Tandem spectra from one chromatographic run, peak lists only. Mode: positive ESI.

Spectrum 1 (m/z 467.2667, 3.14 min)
129.1031 8
184.0754 3
382.2146 12
383.2179 3
408.1357 3
465.2377 6
467.2666 100

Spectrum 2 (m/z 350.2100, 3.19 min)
81.0709 8
84.0825 11
99.0456 6
101.0246 6
102.0923 9
115.0403 6
123.1173 30
140.1430 5
143.0961 4
145.0507 72
159.0653 16
202.1086 100
203.1104 8
216.1240 25
228.1231 8
243.1490 6
324.2188 6

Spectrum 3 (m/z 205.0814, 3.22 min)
106.0666 7
131.0616 6
163.0335 18
164.0415 100
165.0452 10

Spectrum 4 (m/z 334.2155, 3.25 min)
86.0622 6
98.0615 10
124.0767 59
125.0801 5
136.1125 6
164.1086 100
165.1118 11
209.1307 7

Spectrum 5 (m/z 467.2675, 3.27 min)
190.1244 4
297.1617 3
382.2131 41
383.2185 10
467.2671 100

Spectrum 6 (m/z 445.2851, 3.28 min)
98.0607 5
124.0763 8
150.0929 100
151.0967 10
190.1244 75
191.1273 9
209.1317 10
221.1075 5
235.1462 24
275.1752 17

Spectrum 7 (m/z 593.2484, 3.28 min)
129.1054 4
417.1779 5
590.3362 6
591.3481 6
593.2465 100

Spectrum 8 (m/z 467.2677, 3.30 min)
129.1023 2
155.0729 2
190.1244 5
297.1611 5
382.2137 50
383.2172 13
467.2674 100

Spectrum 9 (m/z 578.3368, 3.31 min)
129.1020 9
185.0909 5
493.2737 5
578.3388 100

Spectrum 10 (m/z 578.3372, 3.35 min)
129.1052 3
202.1075 2
493.2801 13
494.2871 3
578.3378 100

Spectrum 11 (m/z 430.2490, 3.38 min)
99.0453 6
102.0928 8
115.0409 12
123.1192 18
159.0669 26
216.1253 100
217.1305 12
242.1425 6
430.2474 11

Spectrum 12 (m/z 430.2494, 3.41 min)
81.0710 4
99.0457 7
102.0929 7
115.0404 14
123.1186 19
159.0672 39
176.0930 5
216.1255 100
217.1289 13
242.1436 7
430.2489 10

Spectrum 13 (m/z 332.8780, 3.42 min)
81.0703 21
84.0835 6
99.0451 20
101.0254 7
102.0931 27
115.0403 18
123.1181 55
143.0950 28
144.0683 6
144.0962 7
145.0513 59
156.1041 7
159.0660 38
163.0760 16
184.0749 5
184.1356 7
202.1097 100
203.1116 9
216.1254 96
217.1261 7
227.1418 10
228.1269 5
242.1404 8
245.1518 12
312.7139 6
324.2234 9

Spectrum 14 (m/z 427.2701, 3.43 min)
84.0835 6
99.0448 4
102.0936 7
115.0420 10
123.1186 26
143.0953 11
159.0668 34
184.0818 4
202.1084 19
216.1256 100
242.1458 6
245.1495 5
284.1864 4
285.1876 8
425.2579 10

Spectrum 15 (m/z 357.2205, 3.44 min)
81.0713 11
84.0830 11
99.0452 20
102.0929 20
115.0407 31
116.0440 4
123.1189 43
124.1211 4
143.0956 41
144.0665 6
145.0517 24
156.1021 6
159.0672 55
160.0684 6
162.0771 5
176.0952 5
184.1359 7
202.1104 87
203.1128 11
216.1259 100
217.1236 10
242.1430 6
245.1525 11
250.1566 10
324.2220 9
341.2442 5

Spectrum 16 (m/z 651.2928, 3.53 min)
129.1038 2
184.0780 5
649.2759 11
651.2932 100

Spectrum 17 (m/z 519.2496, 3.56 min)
120.0805 7
477.2622 5
517.2335 34
517.3050 10
519.2482 100

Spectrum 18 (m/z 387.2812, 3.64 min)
178.1237 20
196.1372 4
205.1342 100
206.1374 10

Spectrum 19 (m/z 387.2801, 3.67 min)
123.1188 6
178.1230 19
202.1120 5
205.1352 100
206.1365 17

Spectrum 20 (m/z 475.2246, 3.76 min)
102.0934 32
103.1002 5
123.1192 10
125.0994 3
173.1346 4
403.2018 14
404.2118 3
473.2950 12
475.2244 100

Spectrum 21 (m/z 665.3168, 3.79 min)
104.1106 3
129.1063 2
184.0773 4
310.7069 2
392.2598 2
434.7850 2
622.0416 3
663.2925 4
665.3143 100

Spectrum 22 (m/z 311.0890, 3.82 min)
92.0523 18
108.0475 33
154.0649 10
155.0724 7
156.0153 41
156.0808 100
157.0830 8
173.0622 6
218.0284 10
245.1094 11
311.0888 22

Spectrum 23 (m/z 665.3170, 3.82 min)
86.1004 2
129.1049 3
184.0763 5
268.1737 2
333.0716 3
355.0533 3
392.2564 2
412.2775 2
622.0470 3
663.3007 36
665.3165 100

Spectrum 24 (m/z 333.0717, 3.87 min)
81.0732 3
92.0513 8
142.1265 6
145.0510 5
155.0375 4
156.0845 9
170.0639 4
177.0579 4
212.1029 3
227.1224 4
240.0137 5
240.0963 4
241.1047 18
255.1188 25
256.1223 4
283.1128 11
301.1238 4
311.0853 4
312.0937 4
333.0714 100

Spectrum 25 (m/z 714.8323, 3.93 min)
70.0673 18
84.0468 14
84.0837 32
86.0994 53
102.0579 19
104.0553 33
110.0748 19
120.0844 12
129.1053 100
136.0798 50
149.0773 26
157.1009 10
183.1186 10
185.0985 13
186.1256 13
187.1493 37
195.1171 10
197.1356 18
201.1288 14
203.0710 19
214.1621 10
215.1454 23
240.1403 15
242.1560 9
243.1430 13
244.0970 10
260.1136 62
261.1667 12
300.1274 18
304.1231 17
373.1956 14
401.1792 12
510.8396 14
564.0067 13
661.4268 25
661.9196 13

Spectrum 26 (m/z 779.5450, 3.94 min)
70.0670 13
84.0467 14
84.0835 43
86.1001 32
101.0734 16
102.0572 14
104.0565 26
110.0743 12
120.0831 12
129.1055 100
130.1083 12
136.0794 25
149.0785 34
157.0611 10
185.0962 11
186.1268 13
187.1479 33
201.1281 22
214.1587 11
215.1448 23
240.1410 10
243.0846 13
243.1430 13
260.1119 55
261.1648 21
300.1274 18
373.1968 44
383.1631 12
401.1783 10
510.8322 10
661.4269 27
661.9267 18
662.4255 10
725.9476 30
726.4503 19
726.9493 14

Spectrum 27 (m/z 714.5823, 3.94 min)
70.0678 15
72.0837 15
84.0459 16
84.0841 34
86.1003 41
101.0742 11
102.0571 23
104.0564 23
110.0748 20
120.0833 19
129.1051 100
136.0797 51
143.1207 13
149.0773 25
157.1010 12
181.1016 16
185.0933 10
186.1307 21
187.1466 35
197.1330 22
201.1286 16
209.0984 14
215.1460 19
239.1595 10
240.1407 14
243.0858 19
244.1008 11
260.1117 60
300.1292 16
304.1216 14
373.2007 27
401.1805 13
617.9039 11
661.4285 28
661.9297 14
711.3528 12

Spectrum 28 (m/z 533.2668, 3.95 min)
155.0747 3
184.0769 5
202.1115 3
431.1969 3
533.2664 100

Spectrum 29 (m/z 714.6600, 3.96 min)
70.0685 18
72.0845 11
84.0473 19
84.0832 35
86.0987 50
101.0742 11
102.0576 24
104.0550 20
110.0736 11
129.1047 100
136.0775 43
149.0754 23
181.0982 10
186.1288 19
187.1474 29
201.1273 23
214.1583 17
215.1431 21
217.0865 13
240.1379 15
242.1535 11
243.0854 19
243.1373 11
244.0954 18
260.1122 71
261.1129 15
278.1158 12
286.1063 14
300.1268 13
373.1943 21
401.1746 15
442.2989 15
510.8375 14
661.4198 24
661.9196 17
711.3513 11

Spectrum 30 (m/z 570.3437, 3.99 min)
104.1080 31
184.0744 100
185.0776 6
412.2142 5
452.2462 11
534.3211 10
552.3287 11
570.3460 23

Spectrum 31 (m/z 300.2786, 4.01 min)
58.0691 11
81.0717 10
102.0909 9
123.1169 15
140.1442 100
141.1492 8
145.0505 7
171.1282 23
172.1258 6
202.1082 16
208.1724 7
209.1513 81
210.1522 10
212.9214 6
227.1871 8
235.1664 73
236.1735 12
247.0872 7
248.9410 9
259.1675 8
261.1821 15
263.7334 12
275.1949 24

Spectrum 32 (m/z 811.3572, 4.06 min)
84.0795 3
120.0805 2
136.0785 2
184.0736 5
811.3571 100

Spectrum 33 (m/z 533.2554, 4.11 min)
531.2117 6
533.2562 100

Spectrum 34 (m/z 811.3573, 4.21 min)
129.1024 5
184.0742 12
251.1441 4
809.3726 5
811.3570 100

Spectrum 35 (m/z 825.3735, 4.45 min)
129.1006 2
184.0737 5
823.3656 2
825.3754 100

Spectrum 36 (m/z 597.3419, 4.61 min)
104.1082 8
184.0730 19
232.1233 3
258.1069 3
385.1961 3
576.3326 3
595.3249 13
597.3411 100

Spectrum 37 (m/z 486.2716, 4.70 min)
121.0503 3
134.0581 5
135.0641 4
184.0743 3
202.1099 2
231.1131 3
401.2183 3
484.2565 16
486.2729 100

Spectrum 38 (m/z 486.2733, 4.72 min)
121.0501 5
134.0571 3
446.8628 2
484.2571 4
486.2726 100

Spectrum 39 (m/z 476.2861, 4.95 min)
250.1778 43
251.1800 11
474.2703 6
476.2879 100

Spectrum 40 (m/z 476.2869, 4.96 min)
250.1766 27
251.1676 4
476.2871 100

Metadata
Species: Mus musculus
Acquired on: impact
Preparation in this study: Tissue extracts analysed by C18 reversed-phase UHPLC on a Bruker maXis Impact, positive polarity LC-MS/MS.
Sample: method: C18 RP-UHPLC positive maXis Impact; material: uterus
